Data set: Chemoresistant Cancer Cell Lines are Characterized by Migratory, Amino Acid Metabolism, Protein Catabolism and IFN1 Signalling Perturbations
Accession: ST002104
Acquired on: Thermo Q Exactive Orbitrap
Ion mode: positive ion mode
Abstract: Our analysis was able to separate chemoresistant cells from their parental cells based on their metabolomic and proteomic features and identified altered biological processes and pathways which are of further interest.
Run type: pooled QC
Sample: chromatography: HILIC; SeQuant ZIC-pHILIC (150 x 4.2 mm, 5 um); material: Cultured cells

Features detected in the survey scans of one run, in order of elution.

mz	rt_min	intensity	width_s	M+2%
144.9935	3.61	1.6e6	9	-
184.0745	3.61	9.5e5	16	-
185.1537	3.61	9.3e5	15	-
381.2973	3.63	4.6e6	52	-
429.3763	3.63	4.4e6	34	-
331.2048	3.63	3.5e6	13	-
659.5455	3.63	2.3e6	31	-
207.1746	3.63	9.4e5	16	-
389.1138	3.63	9.0e5	6	-
303.2528	3.63	8.0e5	17	-
289.2542	3.64	1.7e6	15	-
544.3394	3.64	1.6e6	21	-
209.1899	3.64	9.4e5	26	-
300.2174	3.64	7.7e5	6	-
264.2531	3.66	1.3e6	18	-
752.5580	3.66	1.2e6	23	-
682.5740	3.66	1.1e6	33	-
276.1253	3.66	9.8e5	6	-
684.5691	3.66	8.5e5	5	-
91.0541	3.66	7.7e5	5	-
272.1854	3.67	4.5e6	9	-
255.1591	3.67	2.5e6	9	-
447.3105	3.67	1.8e6	19	-
510.3918	3.67	1.4e6	22	-
225.1485	3.67	1.4e6	19	-
239.1277	3.69	3.0e6	14	-
144.9926	3.69	1.8e6	20	-
672.5949	3.69	1.2e6	17	-
199.1694	3.69	9.5e5	12	-
631.5145	3.69	9.2e5	12	-
217.1799	3.70	2.1e6	15	-
163.0754	3.70	1.7e6	17	-
145.0024	3.70	1.3e6	14	-
589.6455	3.70	1.1e6	17	-
265.1798	3.70	9.9e5	17	-
370.7521	3.70	8.7e5	15	-
403.3049	3.72	1.8e6	15	-
158.1540	3.72	7.8e5	7	-
272.1314	3.73	2.0e6	9	-
517.3313	3.73	1.2e6	14	-
502.2913	3.73	1.1e6	18	-
219.1747	3.73	9.2e5	16	-
288.2534	3.75	4.0e6	33	-
523.3595	3.75	2.8e6	26	-
332.2043	3.75	9.6e5	13	-
337.3295	3.75	8.6e5	13	-
91.0525	3.76	1.6e6	14	-
675.6753	3.76	7.8e5	10	-
683.5430	3.76	7.8e5	7	-
402.3476	3.78	3.7e6	22	-
480.3448	3.78	1.8e6	28	-
412.3417	3.78	1.3e6	26	-
841.3368	3.78	1.0e6	13	-
434.3386	3.79	2.7e6	23	-
315.1743	3.79	2.6e6	43	-
508.3760	3.79	2.3e6	26	-
420.3316	3.79	1.4e6	15	-
450.3547	3.79	1.2e6	17	-
85.0262	3.79	1.2e6	40	-
123.9644	3.79	8.6e5	28	-
228.1956	3.81	3.7e6	19	-
480.3089	3.81	1.9e6	28	-
145.0037	3.81	1.5e6	7	-
816.6416	3.81	1.1e6	20	-
234.1334	3.81	1.0e6	8	-
414.3574	3.82	1.8e6	25	-
204.1052	3.82	1.4e6	14	-
562.4489	3.82	1.1e6	9	-
294.1517	3.82	8.0e5	12	-
145.1221	3.82	8.0e5	9	-
482.3598	3.84	3.4e6	24	-
151.0965	3.84	2.6e6	11	-
438.2978	3.84	1.5e6	32	-
307.1109	3.84	1.4e6	14	-
217.1069	3.84	1.2e6	13	-
787.6773	3.84	1.0e6	10	-
203.1278	3.84	1.0e6	4	-
373.0618	3.84	8.3e5	5	-
380.1633	3.85	4.3e6	10	-
114.0372	3.85	3.8e6	8	-
91.0546	3.85	3.7e6	11	-
686.2303	3.85	2.6e6	7	-
525.3741	3.85	1.9e6	28	-
711.5744	3.85	1.4e6	40	-
396.3107	3.85	1.3e6	14	-
564.3587	3.85	1.1e6	15	-
436.3531	3.85	9.8e5	19	-
497.3434	3.87	3.6e6	23	-
691.1851	3.87	1.5e6	8	-
466.3288	3.87	1.5e6	32	-
228.1228	3.87	1.1e6	9	-
163.1328	3.88	1.0e6	10	-
811.6686	3.88	9.1e5	57	-
145.0280	3.88	8.0e5	25	-
770.6711	3.88	7.6e5	13	-
211.0965	3.90	4.4e6	11	-
149.0598	3.90	4.0e6	9	-
251.1853	3.90	2.6e6	12	-
494.3246	3.90	2.5e6	22	-
144.9940	3.90	2.2e6	19	-
